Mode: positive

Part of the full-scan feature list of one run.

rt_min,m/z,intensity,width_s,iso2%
7.72,117.931,1.1e1,4,-
7.74,273.081,2.5e1,9,-
7.74,111.984,2.3e1,4,-
7.74,115.963,2.0e1,8,-
7.74,143.955,1.4e1,10,-
7.75,100.510,1.8e1,4,-
7.77,113.964,6.6e1,6,-
7.77,140.993,1.0e1,4,-
7.77,130.006,1.0e1,6,-
7.78,158.002,1.8e1,3,-
7.78,102.026,1.1e1,4,-
7.79,169.974,2.0e1,7,-
7.80,111.520,1.6e1,4,-
7.81,141.961,4.6e1,6,-
7.81,241.879,1.3e1,3,-
7.82,111.982,3.1e1,28,-
7.83,145.926,2.2e1,12,-
7.83,257.102,2.0e1,4,-
7.83,156.968,1.4e1,3,-
7.85,303.880,1.4e1,4,-
7.86,110.016,2.2e1,21,-
7.87,139.983,2.1e1,5,-
7.87,241.886,1.6e1,2,-
7.89,303.873,1.5e1,4,-
7.90,680.255,2.3e1,8,-
7.91,100.507,2.7e1,26,-
7.92,112.014,4.6e1,27,-
7.92,171.989,1.7e1,6,-
7.92,258.890,1.5e1,5,-
7.92,111.517,1.3e1,11,-
7.93,169.977,1.9e1,7,-
7.95,283.238,3.8e1,4,-
7.96,641.243,1.9e1,7,-
7.96,532.283,1.8e1,5,-
7.97,154.986,1.3e1,7,-
7.97,548.286,1.0e1,5,-
7.97,303.882,1.5e1,7,-
7.99,301.250,5.6e1,6,-
7.99,682.268,1.0e1,4,-
8.00,640.222,1.2e1,3,-
8.03,568.314,3.0e1,3,-
8.04,241.880,2.6e1,16,-
8.04,142.959,1.0e1,6,-
8.06,158.000,1.7e1,4,-
8.07,186.954,5.6e1,9,-
8.09,145.933,1.9e1,10,-
8.09,114.971,1.7e1,5,-
8.12,149.019,1.1e1,3,-
8.13,303.886,1.3e1,8,-
8.13,169.975,2.2e1,4,-
8.15,117.953,1.1e1,4,-
8.16,159.963,2.1e1,11,-
8.16,184.976,1.5e1,3,-
8.17,158.002,1.3e1,7,-
8.17,140.990,1.3e1,6,-
8.17,112.518,1.1e1,6,-
8.19,169.980,2.1e1,4,-
8.20,100.011,1.2e1,7,-
8.21,100.508,2.0e1,11,-
8.22,303.875,1.5e1,3,-
8.23,115.962,2.5e1,6,-
8.25,143.955,2.1e1,10,-
8.25,112.513,1.0e1,3,-
8.26,139.987,2.4e1,3,-
8.28,250.173,2.0e1,5,-
8.29,228.197,2.2e1,4,-
8.30,141.960,4.9e1,20,-
8.30,186.956,6.6e1,23,-
8.32,156.963,1.4e1,5,-
8.33,182.956,1.3e1,6,-
8.35,139.988,2.9e1,6,-
8.35,111.520,1.6e1,6,-
8.36,115.963,2.4e1,3,-
8.38,241.880,2.2e1,4,-
8.40,100.505,2.4e1,8,-
8.40,143.958,1.9e1,4,-
8.40,145.932,1.9e1,3,-
8.41,141.956,5.4e1,8,-
8.41,139.983,2.6e1,5,-
8.41,112.960,2.1e1,2,-
8.41,156.966,1.5e1,4,-
8.42,114.964,1.5e1,7,-
8.43,112.515,1.0e1,6,-
8.46,169.969,2.1e1,3,-
8.47,141.960,4.6e1,2,-
8.47,114.972,1.4e1,7,-
8.48,110.017,3.2e1,5,-
8.50,111.982,3.0e1,12,-
8.51,139.987,2.5e1,5,-
8.51,223.066,1.2e1,4,-
8.52,130.964,6.6e1,28,-
8.52,112.956,2.0e1,4,-
8.52,303.880,1.3e1,5,-
8.56,100.010,1.1e1,11,-
8.57,115.965,2.5e1,8,-
8.62,154.985,1.5e1,6,-
8.62,140.991,1.1e1,4,-
8.63,112.961,1.8e1,5,-
8.63,157.997,1.5e1,6,-
8.63,112.516,1.0e1,5,-
8.63,182.984,9.5e0,4,-
8.65,186.954,6.8e1,9,-
8.65,139.990,1.5e1,2,-
8.67,126.962,1.2e1,5,-
8.68,265.102,3.2e1,6,-
8.68,145.929,2.0e1,6,-
8.68,159.960,1.7e1,5,-
8.68,143.955,2.0e1,4,-
8.70,117.936,1.7e1,10,-
8.70,113.016,1.4e1,5,-
8.72,115.965,2.0e1,8,-
8.73,141.957,5.1e1,23,-
8.73,258.883,2.3e1,6,-
8.73,112.953,1.6e1,10,-
8.74,171.989,1.9e1,4,-
8.74,102.027,1.2e1,5,-
8.74,139.986,2.8e1,7,-
8.74,169.973,2.4e1,7,-
8.74,157.999,1.6e1,7,-
8.76,156.971,1.6e1,5,-
8.77,186.955,6.0e1,4,-
8.81,110.016,3.1e1,36,-
8.81,117.961,1.0e1,5,-
8.84,100.507,3.0e1,43,-
8.84,131.969,1.0e1,4,-
8.85,140.995,1.4e1,4,-
8.87,115.963,2.2e1,9,-
8.90,113.015,1.5e1,7,-
8.90,142.979,1.1e1,4,-
8.91,111.517,2.3e1,14,-
8.91,157.081,1.2e1,10,-
8.92,112.956,1.9e1,6,-
8.94,303.879,1.7e1,3,-
8.94,117.934,1.2e1,10,-
8.94,102.013,9.7e0,6,-
8.95,145.929,2.8e1,10,-
8.95,157.996,1.8e1,6,-
8.96,114.972,2.0e1,5,-
8.96,159.961,1.7e1,12,-
8.97,100.010,9.1e0,4,-
8.98,143.956,2.3e1,11,-
8.99,169.972,2.1e1,4,-
9.00,130.965,6.6e1,85,-
9.00,128.951,6.4e1,8,-
9.00,111.981,2.5e1,14,-
9.00,139.983,2.4e1,7,-
9.00,184.983,2.3e1,6,-
9.02,141.961,5.0e1,4,-
9.04,141.958,5.9e1,5,-
9.04,145.927,2.1e1,6,-
9.04,159.963,1.7e1,6,-
9.04,144.985,1.0e1,4,-
9.05,112.955,2.0e1,5,-
9.06,486.093,5.4e1,5,-
9.06,366.032,2.0e1,4,-
9.06,420.217,1.5e1,5,-
9.06,101.067,1.0e1,4,-
9.07,795.326,5.7e1,11,-
9.07,790.371,3.9e1,4,-
9.07,281.099,3.6e1,6,-
9.07,147.064,1.4e1,6,-
9.08,419.219,6.7e1,7,-
9.08,369.169,3.0e1,4,-
9.08,321.044,1.2e1,10,-
9.08,388.879,1.0e1,5,-
9.09,267.121,6.1e1,10,-
9.09,165.979,1.4e1,13,-
9.10,157.085,1.1e1,4,-
9.11,288.285,2.4e1,4,-
9.11,100.011,9.1e0,8,-
9.12,115.963,2.3e1,5,-
9.12,111.515,1.5e1,11,-
9.12,112.516,1.3e1,10,-
9.12,204.969,9.8e0,4,-
9.12,790.362,3.7e1,5,-
9.15,141.962,5.0e1,6,-
9.15,140.991,1.3e1,7,-
9.16,156.961,1.1e1,7,-
9.17,288.293,2.0e1,5,-
9.17,267.116,6.1e1,7,-
9.18,404.202,5.9e1,5,-
9.19,186.953,6.0e1,6,-
9.19,111.984,2.4e1,5,-
9.19,154.983,2.2e1,6,-
9.19,489.095,1.6e1,8,-
9.19,474.250,1.0e1,4,-
9.21,101.068,9.1e0,8,-
9.23,159.965,1.5e1,4,-
9.24,184.981,2.5e1,13,-
9.27,141.959,5.8e1,14,-
9.27,112.517,1.0e1,8,-
9.28,241.880,2.2e1,5,-
9.28,111.981,2.7e1,4,-
9.29,186.953,5.6e1,11,-
9.29,145.935,2.8e1,4,-
9.29,213.894,1.0e1,4,-
9.33,111.520,1.8e1,8,-
9.34,145.929,1.8e1,4,-
9.34,172.978,1.0e1,4,-
9.35,111.977,2.3e1,7,-
9.35,159.962,1.6e1,3,-
9.36,114.967,1.1e1,3,-
9.37,115.962,2.6e1,15,-
9.39,241.884,3.2e1,4,-
9.40,111.982,2.7e1,4,-
9.41,236.937,1.1e1,4,-
9.42,112.962,2.3e1,4,-
9.43,143.958,2.4e1,18,-
9.43,165.984,1.1e1,8,-
9.44,169.977,2.0e1,14,-
9.45,111.515,2.1e1,8,-
9.45,258.882,1.5e1,4,-
9.45,112.515,1.1e1,4,-
9.45,159.965,2.0e1,7,-
9.45,142.961,1.2e1,3,-
9.46,171.988,1.9e1,7,-
9.50,111.518,1.8e1,8,-
9.50,112.519,1.3e1,6,-
9.50,113.961,6.2e1,4,-
9.51,139.988,2.9e1,7,-
9.52,115.965,2.7e1,8,-
9.53,100.006,1.1e1,8,-
9.55,138.976,1.1e1,4,-
9.57,110.017,3.8e1,52,-
9.57,113.014,1.3e1,4,-
9.57,112.513,1.0e1,4,-
9.58,114.966,1.2e1,4,-
9.60,186.956,6.6e1,14,-
9.60,115.960,2.7e1,6,-
9.61,154.986,2.6e1,17,-
9.61,158.002,1.8e1,6,-
9.61,156.964,1.6e1,3,-
9.61,117.955,1.4e1,5,-
9.61,112.517,1.3e1,2,-
9.61,111.981,2.7e1,5,-
9.61,100.007,1.0e1,3,-
9.63,171.991,1.5e1,6,-
9.64,258.886,2.0e1,6,-
9.64,182.971,1.8e1,5,-
9.64,113.010,1.1e1,6,-
9.67,303.878,1.1e1,3,-
9.67,153.982,1.0e1,11,-
9.68,156.974,1.4e1,3,-
9.69,130.963,5.2e1,4,-
9.69,143.956,2.7e1,6,-
9.69,241.880,2.5e1,5,-
9.69,114.964,1.1e1,8,-
9.71,165.980,1.1e1,3,-
9.72,101.068,1.1e1,4,-
9.74,159.960,1.7e1,5,-
9.75,139.986,3.2e1,4,-
9.77,112.957,2.2e1,13,-
9.77,112.515,1.2e1,4,-
9.77,100.008,1.1e1,4,-
9.78,145.928,2.2e1,10,-
9.79,114.971,1.5e1,5,-
9.80,101.504,9.1e0,7,-
9.81,184.980,2.3e1,3,-
9.81,140.999,1.3e1,4,-
9.81,275.196,1.1e1,6,-
9.83,111.979,2.9e1,12,-
9.84,186.955,6.4e1,12,-
9.84,115.966,2.6e1,2,-
9.84,158.001,1.6e1,6,-
9.85,141.958,5.9e1,28,-
9.86,258.881,1.9e1,5,-
9.87,241.879,3.0e1,6,-
9.88,112.953,1.6e1,6,-
9.88,243.882,1.3e1,4,-
9.89,171.994,1.3e1,10,-
9.89,142.960,9.6e0,6,-
9.89,110.016,4.1e1,40,-
9.89,100.506,3.6e1,23,-
9.90,184.979,2.2e1,4,-
9.92,143.958,2.8e1,17,-
9.93,143.065,1.3e1,8,-
9.94,139.989,3.1e1,4,-
9.94,241.885,3.0e1,6,-
9.94,114.972,1.6e1,4,-
9.95,157.083,1.6e1,3,-
9.96,186.952,5.6e1,6,-
9.96,115.962,3.3e1,8,-
9.98,100.010,1.2e1,5,-
9.98,416.210,1.1e1,5,-
9.99,154.988,1.6e1,5,-
9.99,112.516,1.6e1,17,-
9.99,113.012,1.2e1,4,-
10.00,415.207,4.2e1,7,-
10.00,171.989,1.2e1,3,-
10.01,111.517,2.4e1,21,-
10.01,437.189,2.0e1,5,-
10.02,139.985,3.6e1,7,-
10.02,138.978,9.4e0,4,-
10.03,258.881,1.5e1,5,-
10.04,169.973,2.2e1,5,-
10.05,416.206,1.4e1,4,-
10.05,117.932,1.0e1,3,-
10.05,446.252,4.5e1,10,-
10.10,446.244,2.7e1,7,-
10.13,241.881,2.9e1,3,-
10.13,112.959,1.8e1,9,-
10.13,171.999,1.1e1,4,-
10.13,165.977,1.1e1,8,-
10.14,437.194,1.5e1,5,-
10.16,158.008,1.1e1,5,-
10.16,111.519,1.7e1,6,-
10.16,114.965,1.1e1,5,-
10.17,141.957,5.7e1,26,-
10.17,139.990,2.8e1,5,-
10.17,111.982,2.5e1,3,-
10.18,139.986,3.7e1,21,-
10.18,171.989,1.1e1,5,-
10.19,415.206,3.8e1,8,-
10.19,113.012,1.1e1,7,-
10.20,241.885,3.1e1,5,-
10.20,115.965,3.0e1,22,-
10.21,125.966,1.0e1,3,-
10.22,143.959,2.9e1,9,-
10.22,694.386,1.5e1,3,-
10.23,700.341,2.1e1,5,-
10.23,145.928,1.3e1,6,-
10.24,730.275,2.3e1,4,-
10.25,140.949,1.0e1,4,-
10.26,659.350,1.8e1,4,-
10.27,143.955,2.8e1,9,-
10.27,158.003,1.4e1,6,-
10.27,117.958,1.0e1,2,-
10.27,731.283,1.1e1,6,-
10.28,241.881,2.5e1,6,-
10.29,382.264,2.1e1,5,-
10.29,144.978,1.1e1,5,-
10.30,390.321,3.5e1,4,-
10.30,694.374,1.7e1,3,-
10.30,497.305,1.4e1,6,-
10.31,353.266,4.2e1,10,-
10.31,159.966,1.7e1,7,-
10.32,112.953,1.4e1,6,-
10.32,158.000,1.8e1,10,-
10.34,182.987,1.7e1,5,-
10.36,186.953,5.6e1,3,-
10.37,101.503,9.6e0,6,-
10.38,184.981,2.3e1,4,-
10.38,154.988,1.5e1,9,-
10.38,391.310,1.1e1,6,-
10.38,258.890,1.5e1,4,-
10.39,169.976,1.8e1,4,-
10.40,367.140,1.7e1,3,-
10.43,141.959,5.9e1,8,-
10.43,186.958,5.3e1,4,-
10.43,101.067,1.1e1,5,-
10.43,139.982,3.2e1,7,-
10.43,113.012,1.8e1,5,-
10.43,157.996,1.6e1,6,-
10.44,113.961,6.0e1,14,-
10.44,130.964,4.8e1,22,-
10.49,335.254,2.3e1,5,-
10.49,659.335,2.1e1,4,-
10.49,111.978,2.2e1,10,-
10.49,701.349,2.0e1,9,-
10.50,111.983,2.7e1,7,-
10.50,366.141,2.0e1,7,-
10.52,700.353,6.6e1,9,-
10.52,293.203,1.4e1,6,-
10.52,100.009,1.1e1,9,-
10.53,115.963,3.0e1,13,-
10.53,733.280,1.7e1,3,-
10.54,695.390,3.6e1,7,-
10.54,367.646,1.5e1,3,-
10.54,243.883,1.5e1,4,-
10.54,142.965,1.2e1,5,-
10.54,101.071,9.1e0,12,-
10.54,140.996,2.0e1,4,-
10.54,169.976,1.5e1,5,-
10.56,695.405,2.8e1,4,-
10.56,171.991,9.2e0,3,-
10.57,186.959,5.6e1,4,-
10.57,367.139,3.4e1,13,-
10.58,112.515,1.4e1,5,-
10.59,113.010,1.3e1,8,-
10.60,112.957,2.0e1,9,-
10.60,140.990,1.8e1,4,-
10.61,111.517,2.7e1,40,-
10.61,165.983,1.6e1,7,-
10.61,114.971,1.3e1,6,-
10.62,354.266,4.9e1,3,-
10.62,157.078,1.3e1,10,-
10.63,128.947,4.9e1,6,-
10.63,143.959,3.0e1,11,-
10.63,111.978,2.1e1,12,-
10.64,130.965,4.3e1,21,-
10.64,732.265,1.0e1,5,-
10.65,695.396,3.4e1,8,-
10.67,617.237,1.2e1,5,-
10.68,141.959,5.9e1,13,-
10.69,731.275,5.0e1,12,-
10.69,101.068,1.5e1,8,-
10.69,492.265,1.3e1,5,-
10.70,140.991,1.9e1,2,-
10.70,169.974,1.8e1,10,-
10.71,141.955,5.2e1,7,-
